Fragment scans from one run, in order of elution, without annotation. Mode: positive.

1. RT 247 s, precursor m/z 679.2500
163.083	0.025
243.083	0.036
261.145	0.027
333.915	0.020
336.994	0.038
337.105	0.720
338.114	0.137
365.010	0.068
365.135	1.000
365.192	0.022
366.058	0.027
366.137	0.500
367.126	0.074
371.227	0.035
417.165	0.023
465.193	0.026
485.079	0.029
582.257	0.048
597.939	0.055
597.980	0.028
624.369	0.025

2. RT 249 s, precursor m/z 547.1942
149.064	0.041
166.933	0.046
179.004	0.039
223.818	0.042
233.040	0.039
233.077	0.154
234.059	0.039
234.077	0.048
248.986	0.045
267.023	0.050
317.203	0.037
330.990	0.052
337.013	0.058
337.100	1.000
338.104	0.232
339.119	0.056
365.069	0.064
365.142	0.039
407.051	0.038
472.926	0.039
484.142	0.039
545.182	0.062

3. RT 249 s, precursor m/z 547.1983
115.962	0.063
133.972	0.063
163.068	0.051
220.957	0.053
233.076	0.165
234.079	0.066
246.894	0.055
308.236	0.042
329.154	0.090
330.894	0.064
336.953	0.065
337.013	0.051
337.102	1.000
337.200	0.048
338.079	0.145
338.111	0.230
339.076	0.063
339.112	0.101
462.079	0.074
462.983	0.047
463.122	0.057
506.201	0.045

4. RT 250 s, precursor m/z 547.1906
233.020	0.055
233.077	0.148
234.094	0.051
273.841	0.060
315.081	0.032
321.903	0.051
332.102	0.077
336.968	0.084
337.039	0.077
337.105	1.000
338.092	0.233
338.117	0.184
339.072	0.035
339.112	0.060
344.180	0.043
365.128	0.050
433.959	0.028
513.097	0.035
531.144	0.022
545.195	0.031

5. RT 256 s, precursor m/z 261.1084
97.989	0.841
126.969	0.698
180.916	0.539
207.127	0.714
245.050	1.000

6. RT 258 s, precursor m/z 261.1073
143.111	0.079
209.132	0.133
220.999	0.113
261.106	1.000

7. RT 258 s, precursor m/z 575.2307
105.037	0.073
215.020	0.069
233.066	0.093
235.056	0.073
245.070	0.105
251.130	0.080
253.945	0.073
261.032	0.067
261.105	0.169
262.118	0.204
337.041	0.098
337.107	0.426
338.087	0.067
339.230	0.073
363.239	0.078
365.140	1.000
365.956	0.069
366.117	0.125
368.144	0.091
391.069	0.085
403.006	0.095
417.061	0.071

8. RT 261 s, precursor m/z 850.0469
193.123	0.047
221.118	0.043
245.935	0.042
299.916	0.054
304.937	0.041
344.909	0.042
359.945	0.043
365.143	0.049
368.977	0.046
391.966	0.059
460.975	0.067
543.955	0.099
563.954	0.077
675.964	0.126
721.339	0.045
794.019	0.043
807.836	0.048
807.865	0.041
808.005	1.000
809.016	0.135
810.030	0.047
850.043	0.344

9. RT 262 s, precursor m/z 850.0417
227.835	0.053
244.922	0.050
287.979	0.053
319.935	0.050
359.932	0.061
371.954	0.061
431.937	0.071
563.969	0.073
583.961	0.103
675.959	0.195
676.967	0.061
678.935	0.070
693.993	0.070
696.020	0.052
745.222	0.070
807.766	0.054
807.860	0.080
808.001	1.000
808.990	0.211
809.977	0.077
829.001	0.053
850.048	0.303

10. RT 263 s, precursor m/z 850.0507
228.910	0.117
231.108	0.079
303.041	0.102
319.926	0.082
328.971	0.111
360.946	0.093
431.955	0.079
454.975	0.087
460.991	0.079
470.955	0.083
523.948	0.087
563.972	0.093
567.312	0.079
675.865	0.102
675.978	0.214
676.949	0.094
774.091	0.089
807.819	0.093
807.900	0.264
808.004	1.000
808.888	0.123
809.010	0.207

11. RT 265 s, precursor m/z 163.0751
105.039	0.487
163.079	1.000

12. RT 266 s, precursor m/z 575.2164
192.016	0.175
210.905	0.154
233.063	0.257
235.030	0.094
261.108	0.254
262.116	0.269
263.051	0.145
264.082	0.115
337.044	0.293
337.108	0.323
338.115	0.441
339.118	0.133
342.225	0.079
357.228	0.154
365.053	0.097
365.136	1.000
366.120	0.299
366.146	0.468
367.107	0.160
392.107	0.118
479.945	0.100
541.205	0.133

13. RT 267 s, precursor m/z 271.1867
110.063	0.136
149.051	0.125
176.936	0.111
209.102	0.094
229.226	0.083
247.097	0.081
247.227	0.111
260.928	0.090
267.907	0.050
269.089	0.065
271.191	1.000

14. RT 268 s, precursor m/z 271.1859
173.012	0.100
192.070	0.197
197.022	0.103
207.201	0.111
211.056	0.100
211.208	0.086
234.928	0.146
235.212	0.163
247.076	0.117
256.986	0.040
263.012	0.086
271.187	1.000

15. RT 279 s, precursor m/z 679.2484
110.929	0.025
143.071	0.022
207.105	0.029
337.104	0.674
337.926	0.032
337.980	0.030
338.020	0.029
338.066	0.028
338.114	0.057
363.658	0.030
364.973	0.068
365.134	1.000
366.085	0.039
366.138	0.225
367.083	0.023
367.143	0.121
369.171	0.024
421.137	0.037
423.096	0.023
597.948	0.028
628.373	0.026
642.342	0.028

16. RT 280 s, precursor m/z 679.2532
132.981	0.024
277.953	0.033
285.006	0.026
337.016	0.025
337.104	0.701
338.106	0.121
339.112	0.065
345.107	0.031
359.235	0.025
365.021	0.031
365.055	0.072
365.134	1.000
366.064	0.026
366.138	0.353
367.139	0.120
398.136	0.028
419.182	0.028
597.912	0.025
604.505	0.023
638.338	0.027
641.159	0.025
677.358	0.025

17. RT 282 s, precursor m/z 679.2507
197.039	0.025
273.023	0.024
296.192	0.022
320.911	0.027
321.176	0.033
337.105	0.531
338.112	0.161
365.026	0.026
365.139	1.000
366.142	0.206
367.140	0.055
422.096	0.022
445.948	0.023
597.854	0.026
619.429	0.025
640.042	0.020

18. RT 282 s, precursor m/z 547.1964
203.005	0.021
233.048	0.039
233.072	0.053
234.091	0.025
249.091	0.038
282.033	0.024
319.191	0.035
337.001	0.028
337.061	0.186
337.108	1.000
338.071	0.053
338.107	0.179
339.116	0.039
341.235	0.030
345.977	0.051
348.941	0.048
365.135	0.035
369.183	0.033
371.032	0.042
371.079	0.032
390.069	0.032
511.144	0.036

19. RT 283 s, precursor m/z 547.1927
164.076	0.090
164.964	0.103
200.986	0.081
207.083	0.042
213.048	0.094
233.012	0.076
233.079	0.315
247.094	0.078
268.048	0.054
292.995	0.071
319.934	0.052
328.908	0.046
337.045	0.125
337.106	1.000
338.049	0.038
338.108	0.245
338.821	0.026
351.165	0.041
433.858	0.057
471.085	0.058
489.901	0.046
539.060	0.065

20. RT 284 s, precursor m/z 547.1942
94.943	0.053
115.949	0.073
233.074	0.079
234.081	0.053
251.057	0.058
253.066	0.045
296.981	0.075
331.216	0.050
337.010	0.070
337.048	0.150
337.102	1.000
337.216	0.134
338.058	0.080
338.110	0.088
357.238	0.040
381.112	0.061
396.931	0.041
435.140	0.067
476.290	0.046
511.090	0.058
543.928	0.048
545.243	0.048

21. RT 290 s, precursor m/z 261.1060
113.060	0.051
261.108	1.000

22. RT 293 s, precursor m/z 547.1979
103.076	0.090
133.969	0.035
233.052	0.041
233.085	0.156
234.032	0.050
235.092	0.044
247.938	0.042
249.230	0.037
261.105	0.041
290.895	0.043
329.207	0.035
337.022	0.053
337.107	1.000
337.200	0.043
338.044	0.041
338.109	0.155
338.221	0.037
339.113	0.044
339.227	0.039
390.085	0.039
435.087	0.038
505.271	0.051

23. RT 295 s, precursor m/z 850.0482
217.950	0.053
269.935	0.062
317.946	0.087
319.941	0.080
327.973	0.055
330.812	0.058
359.946	0.066
398.034	0.046
431.957	0.063
432.342	0.044
432.924	0.046
482.001	0.047
523.943	0.045
655.923	0.046
656.935	0.048
675.989	0.112
678.967	0.057
807.879	0.127
808.006	1.000
808.909	0.047
808.972	0.232
809.045	0.088

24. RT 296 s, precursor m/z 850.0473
216.957	0.072
227.922	0.112
254.951	0.071
258.975	0.062
355.955	0.080
400.810	0.061
482.003	0.065
523.934	0.072
524.857	0.059
543.954	0.065
563.915	0.068
563.977	0.080
581.078	0.069
675.982	0.160
695.954	0.068
791.012	0.072
807.879	0.118
807.908	0.139
807.997	1.000
808.876	0.095
808.998	0.230
850.040	0.375

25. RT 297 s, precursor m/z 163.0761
105.033	0.281
163.076	1.000

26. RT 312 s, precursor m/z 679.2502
105.035	0.025
160.988	0.031
227.055	0.033
267.147	0.024
336.982	0.029
337.106	0.501
338.101	0.093
364.978	0.025
364.998	0.037
365.135	1.000
366.143	0.250
367.079	0.025
367.122	0.029
437.173	0.104
438.161	0.047
438.192	0.039
439.198	0.031
455.514	0.026
485.930	0.030
584.224	0.030
607.996	0.024
653.078	0.026

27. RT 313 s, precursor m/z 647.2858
149.061	0.040
150.060	0.042
164.975	0.074
211.064	0.048
280.944	0.042
283.004	0.033
331.116	0.040
332.899	0.053
333.160	0.033
337.026	0.082
337.102	1.000
338.110	0.041
358.202	0.043
363.157	0.037
437.192	0.909
438.136	0.043
438.201	0.166
439.168	0.033
439.197	0.068
479.153	0.050
609.315	0.058
610.289	0.036

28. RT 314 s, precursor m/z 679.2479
233.079	0.024
267.002	0.022
337.107	0.513
338.072	0.051
338.110	0.124
340.289	0.021
365.012	0.026
365.047	0.023
365.135	1.000
366.097	0.051
366.140	0.199
367.127	0.027
368.140	0.024
398.093	0.025
401.046	0.021
437.181	0.034
438.176	0.024
579.026	0.023
597.948	0.065
637.324	0.027
641.109	0.026

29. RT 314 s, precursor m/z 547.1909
163.021	0.055
205.068	0.040
218.902	0.046
233.077	0.192
234.087	0.047
292.173	0.039
320.901	0.033
329.197	0.045
335.160	0.031
337.049	0.153
337.105	1.000
338.105	0.254
355.210	0.052
362.974	0.028
407.059	0.041
489.152	0.035
492.090	0.029
511.125	0.029
513.913	0.037
539.000	0.033
543.966	0.033
545.253	0.029

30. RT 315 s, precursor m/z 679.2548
233.084	0.029
253.092	0.022
337.030	0.023
337.101	0.524
338.109	0.152
339.087	0.028
365.028	0.030
365.133	1.000
366.137	0.170
367.106	0.020
367.149	0.045
439.123	0.021
485.072	0.030
539.967	0.023
597.937	0.033
641.337	0.021

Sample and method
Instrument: maXis
Run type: blank
Method: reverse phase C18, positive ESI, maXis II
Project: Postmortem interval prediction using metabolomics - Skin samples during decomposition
